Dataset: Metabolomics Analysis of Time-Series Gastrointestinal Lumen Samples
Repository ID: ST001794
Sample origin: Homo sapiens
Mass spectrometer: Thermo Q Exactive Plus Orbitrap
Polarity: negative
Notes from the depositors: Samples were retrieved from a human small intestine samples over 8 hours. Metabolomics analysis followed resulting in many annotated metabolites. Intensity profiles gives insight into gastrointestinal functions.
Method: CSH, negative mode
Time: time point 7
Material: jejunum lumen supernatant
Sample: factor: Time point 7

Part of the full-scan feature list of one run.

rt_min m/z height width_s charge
1.77 405.2394 1.4e5 3 -
1.77 370.2424 1.1e5 5 -
1.78 211.2227 1.2e5 4 -
1.79 211.2259 2.1e5 3 -
1.79 262.0197 1.8e5 28 -
1.79 175.9516 9.6e4 3 -
1.79 336.8971 8.8e4 5 -
1.79 477.1962 3.9e5 3 1
1.79 316.9223 1.0e5 2 -
1.80 466.2916 6.0e5 4 1
1.80 399.2189 3.5e5 3 1
1.80 313.2159 2.3e5 4 -
1.80 202.9858 1.5e5 4 -
1.80 215.0809 7.7e4 6 -
1.81 140.9996 6.8e5 29 -
1.81 361.1899 1.9e5 3 -
1.81 469.2638 1.7e5 9 -
1.81 414.8855 1.5e5 6 -
1.81 213.1348 1.4e5 14 -
1.81 339.2082 1.3e5 2 -
1.81 371.2184 1.2e5 3 -
1.82 467.2372 1.1e5 2 -
1.82 237.8699 9.6e4 9 -
1.84 352.9273 9.1e4 5 -
1.85 310.9008 2.2e5 27 -
1.85 358.9445 1.1e5 5 -
1.85 137.0258 3.3e5 4 -
1.85 392.3047 1.1e5 3 -
1.86 577.3573 3.8e5 3 1
1.86 223.0188 1.2e5 4 -
1.86 517.3354 9.7e4 2 -
1.86 381.0076 8.8e4 3 -
1.86 312.8969 8.6e4 2 -
1.87 374.8929 2.1e5 4 -
1.87 146.0230 9.4e4 2 -
1.87 238.8687 9.2e4 3 -
1.87 175.9516 8.7e4 4 -
1.87 328.9829 8.7e4 6 -
1.87 434.9303 8.4e4 3 -
1.87 212.1336 5.5e5 2 -
1.87 553.3127 4.8e5 3 1
1.87 211.2259 2.0e5 1 -
1.87 418.9112 1.2e5 2 -
1.87 336.9626 9.6e4 3 -
1.87 118.9678 8.4e4 3 -
1.87 393.2942 8.1e4 12 -
1.88 233.9226 2.3e5 5 -
1.88 434.8594 1.0e5 2 -
1.88 236.9701 7.6e4 5 -
1.88 276.9417 9.1e4 3 -
1.88 323.2186 8.4e4 2 -
1.90 212.0923 3.8e5 7 -
1.92 337.1902 4.8e5 4 -
1.92 453.1963 6.9e5 3 1
1.92 347.2186 4.8e5 4 1
1.92 443.2372 3.9e5 3 -
1.92 137.0257 3.5e5 2 -
1.92 464.2814 2.2e5 3 -
1.92 339.1870 1.5e5 4 -
1.92 213.1333 1.4e5 16 -
1.92 437.2200 1.3e5 4 -
1.92 141.0184 7.6e4 4 -
1.93 379.2103 5.3e5 3 1
1.93 581.4525 4.3e5 3 1
1.93 559.4712 3.8e5 3 -
1.93 611.5051 2.7e5 3 -
1.93 363.2138 2.0e5 4 -
1.93 429.2216 9.3e4 3 -
1.93 519.2234 7.0e4 3 -
1.94 387.2736 2.8e5 3 -
1.94 135.0342 2.3e5 21 -
1.95 445.2195 1.4e5 11 -
1.95 325.2370 1.3e5 3 -
1.95 304.2102 1.1e5 4 -
1.95 172.9520 7.5e4 19 -
1.97 310.9008 2.7e5 22 -
1.97 336.9627 1.1e5 8 -
1.98 137.0258 3.4e5 3 -
1.98 505.3738 9.5e4 2 -
1.98 213.1370 7.7e4 3 -
1.99 126.9995 3.5e5 29 -
1.99 233.9228 2.4e5 23 -
1.99 370.8673 1.3e5 3 -
2.00 332.2688 9.2e4 4 -
2.00 116.9708 2.2e5 13 -
2.00 292.9447 1.7e5 21 -
2.00 194.9046 1.1e5 3 -
2.00 276.9418 1.0e5 4 -
2.00 297.9961 9.0e4 6 -
2.01 336.9086 1.1e5 3 -
2.01 215.0808 8.9e4 4 -
2.01 164.0449 7.8e4 4 -
2.02 288.9076 3.1e5 23 -
2.03 211.0658 8.8e4 8 -
2.03 226.0895 1.1e5 5 -
2.03 116.9328 1.0e5 6 -
2.03 227.2005 8.8e4 11 -
2.04 137.0258 3.4e5 3 -
2.04 332.2691 1.1e5 2 -
2.04 242.9841 8.3e4 5 -
2.04 434.9306 7.5e4 12 -
2.05 234.9195 3.1e5 54 -
2.05 118.9678 8.7e4 7 -
2.05 414.8857 1.6e5 4 -
2.05 312.8968 8.6e4 8 -
2.06 393.2936 1.0e5 3 -
2.06 174.9605 9.0e4 8 -
2.06 139.0216 8.9e4 3 -
2.07 212.9266 2.3e5 8 -
2.07 375.2736 2.8e5 3 1
2.07 246.9800 1.4e5 11 -
2.09 434.8595 9.7e4 10 -
2.09 399.2734 6.0e5 3 1
2.09 314.9264 3.1e5 24 -
2.09 378.2744 9.8e4 3 -
2.10 396.9290 1.8e5 13 -
2.10 374.8930 1.8e5 13 -
2.10 474.8519 9.4e4 13 -
2.11 238.8690 9.5e4 2 -
2.11 301.2160 5.2e5 6 1
2.11 316.9224 8.2e4 5 -
2.12 292.8902 2.8e5 24 -
2.12 287.9102 9.4e4 7 -
2.13 440.9473 8.8e4 5 -
2.13 300.9110 7.0e4 11 -
2.14 141.9809 8.4e4 3 -
2.14 381.0077 6.9e4 7 -
2.14 212.1029 1.1e5 2 -
2.14 352.9278 9.0e4 2 -
2.15 159.9740 1.1e5 5 -
2.15 121.0277 7.9e4 3 -
2.16 135.0342 2.1e5 12 -
2.16 236.9701 1.1e5 14 -
2.17 173.9559 5.3e5 54 -
2.17 114.9344 1.1e5 2 -
2.17 137.0258 3.5e5 5 -
2.17 212.0957 2.3e5 20 -
2.17 215.0809 1.2e5 3 -
2.18 140.9996 6.5e5 6 1
2.18 212.0207 6.4e5 2 -
2.18 267.2317 5.9e5 8 1
2.18 293.1746 2.8e5 8 1
2.18 369.2390 7.7e5 6 -
2.18 139.0053 3.4e5 5 -
2.18 664.3784 3.3e5 4 1
2.18 211.2254 2.4e5 6 -
2.18 508.3385 2.3e5 3 -
2.18 419.2550 2.0e5 4 -
2.18 463.3263 1.5e5 6 1
2.18 650.3627 1.5e5 3 -
2.18 114.9345 1.3e5 3 -
2.18 584.3552 1.3e5 3 -
2.18 145.5939 1.2e5 3 -
2.18 393.2825 1.2e5 5 -
2.18 394.2607 1.2e5 2 -
2.18 200.9483 1.1e5 3 -
2.18 519.2682 9.7e4 3 -
2.18 481.3289 8.1e4 5 -
2.19 171.1375 1.3e5 9 -
2.19 298.1287 1.0e5 2 -
2.19 140.9815 9.8e4 5 -
2.20 389.2446 2.9e5 3 -
2.20 558.3305 1.9e5 4 -
2.21 413.2891 7.6e5 3 1
2.21 212.1266 6.5e5 4 -
2.21 561.3773 6.2e5 4 1
2.21 445.2195 1.9e5 3 -
2.21 358.1496 1.8e5 5 -
2.21 370.2422 1.7e5 5 -
2.21 214.0647 1.3e5 3 -
2.21 409.2428 1.3e5 6 -
2.21 470.2662 8.1e4 8 -
2.21 137.0258 3.5e5 3 -
2.21 209.9331 1.6e5 9 -
2.21 218.0051 1.2e5 4 -
2.21 268.9001 1.0e5 12 -
2.21 201.9480 1.0e5 6 -
2.21 391.2415 9.9e4 2 -
2.21 265.1466 8.9e4 6 -
2.22 212.1333 7.4e5 3 -
2.22 212.9263 2.7e5 5 -
2.22 401.2345 1.8e5 3 -
2.22 220.0187 1.5e5 5 -
2.22 479.2115 1.5e5 2 -
2.22 403.2304 9.8e4 3 -
2.23 382.2761 3.6e5 3 1
2.23 387.2501 2.4e5 3 1
2.23 562.3100 1.9e5 3 -
2.23 392.3049 1.3e5 2 -
2.24 137.0258 3.6e5 2 -
2.24 236.9153 1.0e5 8 -
2.24 197.0471 1.3e5 8 -
2.24 393.2933 1.2e5 3 -
2.24 336.9625 9.9e4 2 -
2.24 136.9351 8.8e4 2 -
2.24 215.0807 7.9e4 4 -
2.26 116.9707 1.8e5 2 -
2.26 474.8518 9.2e4 5 -
2.26 142.0393 1.0e5 3 -
2.26 118.9679 9.5e4 4 -
2.26 434.8593 8.4e4 5 -
2.27 223.0188 1.3e5 4 -
2.27 299.0048 1.3e5 7 -
2.27 212.1024 1.3e5 5 -
2.27 201.0240 1.0e5 3 -
2.28 246.9799 1.3e5 9 -
2.28 418.9113 1.1e5 3 -
2.28 276.9417 8.7e4 4 -
2.28 287.9102 9.1e4 6 -
2.30 116.9708 2.4e5 3 -
2.30 262.0198 1.9e5 21 -
2.30 212.0515 1.8e5 8 -
2.30 297.9962 1.2e5 3 -
2.30 364.8877 7.9e4 2 -
2.31 144.9729 1.2e5 3 -
2.31 171.1012 8.7e4 10 -
2.33 340.2533 7.3e5 3 1
2.33 354.2381 5.6e5 3 -
2.33 588.5080 2.3e5 3 -
2.33 325.1830 1.9e5 7 -
2.33 339.2135 1.6e5 3 -
2.33 315.1876 1.4e5 5 -
2.33 501.2407 1.4e5 4 -
2.34 514.4900 4.6e5 3 -
2.34 356.2338 3.9e5 4 -
2.34 536.4719 2.6e5 2 -
2.34 135.0342 2.3e5 5 -
2.34 358.2294 7.5e4 3 -
2.34 533.4529 6.8e5 3 1
2.34 419.2374 5.8e5 3 -
2.34 405.2220 2.2e5 3 -
2.35 377.2270 1.8e5 3 -
2.35 336.8969 1.0e5 3 -
2.36 323.2188 6.7e5 3 -
2.36 587.5056 6.4e5 3 -
2.36 301.2371 5.4e5 2 -
2.36 313.1904 4.8e5 4 -
2.36 413.2204 2.7e5 3 -
2.36 256.3118 2.6e5 3 -
2.36 440.2818 2.5e5 3 -
2.36 311.1672 2.3e5 5 -
2.36 399.2175 2.0e5 3 -
2.36 505.3728 1.9e5 3 -
2.36 495.2234 1.9e5 2 -
2.36 178.9435 1.4e5 4 -
2.36 319.2445 9.8e4 3 -
2.36 429.1961 6.6e5 4 1
2.36 137.0258 3.7e5 10 -
2.36 156.9419 2.9e5 66 -
2.37 305.2472 5.6e5 3 -
2.38 140.9996 7.5e5 14 -
2.38 212.0956 2.2e5 6 -
2.38 156.9957 1.9e5 3 -
2.38 212.0480 1.8e5 6 -
2.39 215.0807 7.4e4 7 -
2.41 455.3511 3.3e5 5 1
2.41 364.8877 8.3e4 5 -
2.41 393.2936 1.3e5 3 -
2.41 336.9085 1.1e5 4 -
2.41 141.9808 8.7e4 3 -
2.42 434.8594 1.1e5 4 -
2.44 310.9009 2.3e5 10 -
2.44 292.9446 1.7e5 6 -
2.44 213.1322 1.2e5 9 -
2.44 293.8902 8.9e4 3 -
2.44 242.9843 8.0e4 5 -
2.44 268.9001 7.9e4 5 -
2.45 234.9196 3.1e5 11 -
2.46 212.0994 1.5e5 2 -
2.46 212.0509 1.5e5 5 -
2.46 374.8929 1.5e5 10 -
2.46 418.9114 1.1e5 8 -
2.46 336.9628 9.8e4 9 -
2.46 214.0646 9.8e4 4 -
2.46 381.0080 8.9e4 7 -
2.46 200.9482 6.8e4 6 -
2.47 209.9332 1.4e5 7 -
2.47 276.9418 1.0e5 6 -
2.47 155.9453 2.8e5 12 -
2.47 116.9708 2.5e5 9 -
2.47 135.0342 2.1e5 5 -
2.47 123.9004 8.9e4 17 -
2.48 137.0258 3.3e5 4 -
2.48 211.2260 1.7e5 3 -
2.48 358.9448 1.1e5 4 -
2.48 118.9679 1.1e5 4 -
2.48 175.9517 1.0e5 6 -
2.48 297.9963 8.5e4 9 -
2.49 114.9346 1.2e5 5 -
2.49 370.8671 1.1e5 12 -
2.50 126.9996 3.7e5 13 -
2.50 414.8857 1.4e5 6 -
2.50 197.0471 1.0e5 12 -
2.50 212.0513 1.9e5 5 -
2.50 227.2006 7.0e4 9 -
2.51 137.0258 3.5e5 2 -
2.51 144.9730 1.2e5 6 -
2.51 496.8883 9.1e4 2 -
2.51 365.2447 5.9e5 3 1
2.52 375.2735 2.9e5 3 1
2.52 135.0342 2.0e5 4 -
2.52 201.0240 9.9e4 5 -
2.53 268.9001 9.5e4 2 -
2.54 464.3123 1.6e5 6 -
2.55 288.2913 4.8e5 3 1
2.55 332.2682 1.5e5 3 -
2.55 212.1025 1.6e5 3 -
2.55 457.2085 1.2e5 3 -
2.56 365.2295 1.8e5 4 -
2.56 215.0808 1.4e5 4 -
2.56 446.2565 1.4e5 3 -
2.56 347.2555 1.3e5 2 -
2.56 403.2425 8.6e4 4 -
2.57 381.2258 7.5e5 3 1
2.57 563.5021 6.9e5 3 1
2.57 339.2056 5.6e5 4 1
2.57 585.4839 5.1e5 3 1
2.57 613.5212 4.7e5 3 1
2.57 327.2527 2.9e5 3 -
2.57 466.2974 2.8e5 3 -
2.57 156.9957 1.7e5 5 -
2.57 215.0084 1.4e5 4 -
2.58 349.2346 6.1e5 3 1
2.58 139.0053 4.8e5 4 -
2.58 317.2234 1.7e5 2 -
2.58 439.2363 1.7e5 3 -
2.58 527.2558 1.6e5 2 -
2.59 445.2530 4.6e5 4 -
2.59 431.2370 1.4e5 3 -
2.59 391.2720 9.4e4 10 -
2.59 391.3019 7.8e4 4 -
2.60 140.9996 7.3e5 6 -
2.61 135.0342 2.2e5 8 -
2.62 137.0258 3.5e5 7 -
2.62 339.2315 3.4e5 3 -
2.63 116.9328 1.0e5 6 -
2.63 215.0808 9.5e4 4 -
2.63 236.9152 8.4e4 6 -
2.64 146.0231 9.6e4 3 -
2.66 653.4038 1.8e5 3 -
2.66 365.2450 1.8e5 3 -
2.66 375.2735 1.1e5 2 -
2.66 382.9135 8.1e4 11 -
2.67 199.1692 1.3e5 5 -
2.67 171.1375 1.2e5 4 -
2.67 235.9520 8.5e4 6 -
2.69 213.0886 1.4e5 3 -
2.69 201.0240 1.2e5 3 -
2.69 141.9809 8.5e4 12 -
2.69 116.9708 2.3e5 17 -
2.70 142.0394 1.1e5 3 -
2.70 474.8519 1.1e5 8 -
2.70 175.9517 9.5e4 2 -
2.70 300.9108 7.4e4 9 -
2.71 401.2892 5.3e5 3 1
2.71 556.8542 7.5e4 6 -
2.71 121.0278 9.4e4 9 -
2.72 292.8903 2.8e5 27 -
2.72 385.2348 9.1e4 2 -
2.73 211.2257 1.4e5 3 -
2.73 209.9331 1.3e5 8 -
2.74 118.9679 9.1e4 9 -
2.74 336.9629 1.1e5 13 -
2.74 370.8671 9.8e4 4 -
2.75 212.0381 8.9e4 3 -
2.76 137.0258 3.6e5 4 -
2.76 212.0991 1.9e5 5 -
2.76 279.2318 1.0e5 5 -
2.76 316.9225 8.6e4 4 -
2.76 141.0121 8.0e4 12 -
2.76 212.0924 4.7e5 44 -
2.77 212.0515 2.8e5 8 -
2.78 547.3055 3.8e5 2 1
2.78 523.2611 2.4e5 3 -
2.78 116.9269 1.7e5 12 -
2.78 434.8599 1.0e5 2 -
2.78 525.2575 9.5e4 2 -
2.79 639.2675 6.6e5 3 1
2.79 116.3254 2.8e5 3 -
2.79 797.5771 2.0e5 2 1
2.79 116.3280 1.4e5 3 -
2.79 650.3533 1.6e5 3 -
2.79 214.0645 1.4e5 5 -
2.79 364.8880 1.0e5 4 -
2.80 212.0207 6.9e5 4 -
2.80 213.1326 1.5e5 7 -
2.80 414.8857 1.5e5 11 -
2.80 212.0483 1.3e5 7 -
2.80 381.0074 9.6e4 7 -
2.81 460.2397 1.6e5 2 -
2.81 215.0809 1.0e5 7 -
2.81 268.9002 9.7e4 2 -
2.81 673.3909 1.1e5 2 -
2.82 403.3049 1.9e5 4 -
2.83 233.9228 2.4e5 27 -
2.83 242.9841 1.1e5 4 -
2.84 391.2611 4.0e5 3 1
2.84 401.2892 1.7e5 3 -
2.84 394.2615 1.2e5 3 -
2.84 297.9964 9.9e4 6 -
